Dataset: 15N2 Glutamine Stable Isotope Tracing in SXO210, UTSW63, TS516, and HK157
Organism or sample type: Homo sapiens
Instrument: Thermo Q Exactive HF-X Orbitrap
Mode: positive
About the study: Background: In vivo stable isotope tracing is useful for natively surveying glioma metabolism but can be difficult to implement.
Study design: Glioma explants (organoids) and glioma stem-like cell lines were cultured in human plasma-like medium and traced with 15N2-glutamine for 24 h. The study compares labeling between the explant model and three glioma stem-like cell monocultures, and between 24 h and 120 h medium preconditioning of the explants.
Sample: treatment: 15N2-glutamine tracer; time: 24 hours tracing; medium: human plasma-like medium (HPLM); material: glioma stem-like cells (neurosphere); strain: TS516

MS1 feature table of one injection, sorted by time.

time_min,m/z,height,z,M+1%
8.09,411.102,1.7e5,-,-
8.09,449.087,1.4e5,-,-
8.09,146.982,1.2e5,-,-
8.09,374.036,1.2e5,-,-
8.11,557.101,1.9e5,-,-
8.11,300.005,1.6e5,-,-
8.11,99.055,1.4e5,-,-
8.11,272.146,1.0e5,-,-
8.13,405.094,3.4e5,-,-
8.13,464.142,2.3e5,-,-
8.13,263.049,2.0e5,-,-
8.13,137.132,1.9e5,-,-
8.13,349.066,1.8e5,-,-
8.13,118.122,1.5e5,-,-
8.13,569.090,1.2e5,-,-
8.13,100.318,7.5e4,-,-
8.15,591.101,3.5e5,-,-
8.15,529.111,3.5e5,-,-
8.15,666.129,3.0e5,-,-
8.15,213.098,2.6e5,-,-
8.15,491.156,2.4e5,-,-
8.15,551.093,2.4e5,-,-
8.15,313.142,1.9e5,-,-
8.15,340.027,1.9e5,-,-
8.15,591.072,1.4e5,-,-
8.15,385.152,9.8e4,-,-
8.15,369.121,9.3e4,-,-
8.15,183.420,9.2e4,-,-
8.15,77.581,9.0e4,-,-
8.16,198.088,3.6e5,-,-
8.16,392.033,3.1e5,-,-
8.16,575.098,2.8e5,-,-
8.16,447.115,2.5e5,-,-
8.16,162.021,2.2e5,-,-
8.16,430.087,1.9e5,-,-
8.16,77.021,1.5e5,-,-
8.16,244.010,1.3e5,-,-
8.16,561.101,1.2e5,-,-
8.16,717.112,1.2e5,-,-
8.16,270.147,1.1e5,-,-
8.16,613.083,1.0e5,-,-
8.16,183.730,9.9e4,-,-
8.16,573.075,9.6e4,-,-
8.16,245.058,9.5e4,-,-
8.16,248.058,8.9e4,-,-
8.16,95.085,6.7e4,-,-
8.18,291.064,3.0e5,-,-
8.18,100.021,2.2e5,-,-
8.18,699.115,2.0e5,-,-
8.18,104.087,1.6e5,-,-
8.18,254.018,1.6e5,-,-
8.18,223.063,1.4e5,-,-
8.18,142.032,1.3e5,-,-
8.18,715.089,1.2e5,-,-
8.20,269.127,2.7e5,-,-
8.20,210.133,2.5e5,-,-
8.20,426.046,2.1e5,-,-
8.20,238.044,2.0e5,-,-
8.20,76.021,1.0e5,-,-
8.22,235.150,3.2e5,-,-
8.22,141.113,2.9e5,-,-
8.22,309.087,2.0e5,-,-
8.22,408.006,2.0e5,-,-
8.22,214.090,1.8e5,-,-
8.22,114.055,1.7e5,-,-
8.22,208.169,7.7e4,-,-
8.22,382.043,7.2e4,-,-
8.24,397.071,1.5e5,-,-
8.24,154.016,1.2e5,-,-
8.24,82.065,1.2e5,-,-
8.24,136.021,1.2e5,-,-
8.24,384.001,1.1e5,-,-
8.24,391.063,1.0e5,-,-
8.26,148.050,3.0e5,-,-
8.26,149.057,2.7e5,-,-
8.26,245.112,2.5e5,-,-
8.26,375.089,2.5e5,-,-
8.26,252.048,1.7e5,-,-
8.26,148.047,1.6e5,-,-
8.26,115.086,1.5e5,-,-
8.26,147.589,1.5e5,-,-
8.26,405.984,1.2e5,-,-
8.26,111.055,1.1e5,-,-
8.26,140.002,8.6e4,-,-
8.26,104.102,7.8e4,-,-
8.26,77.626,7.6e4,-,-
8.26,104.112,7.2e4,-,-
8.26,117.102,6.9e4,-,-
8.26,448.116,5.7e4,-,-
8.28,231.062,3.5e5,-,-
8.28,390.009,3.2e5,-,-
8.28,224.841,2.9e5,-,-
8.28,370.003,2.7e5,-,-
8.28,131.033,2.1e5,-,-
8.28,223.971,2.0e5,-,-
8.28,170.128,1.6e5,-,-
8.28,199.180,1.2e5,-,-
8.28,119.089,1.1e5,-,-
8.28,565.052,7.2e4,-,-
8.28,222.083,6.8e4,-,-
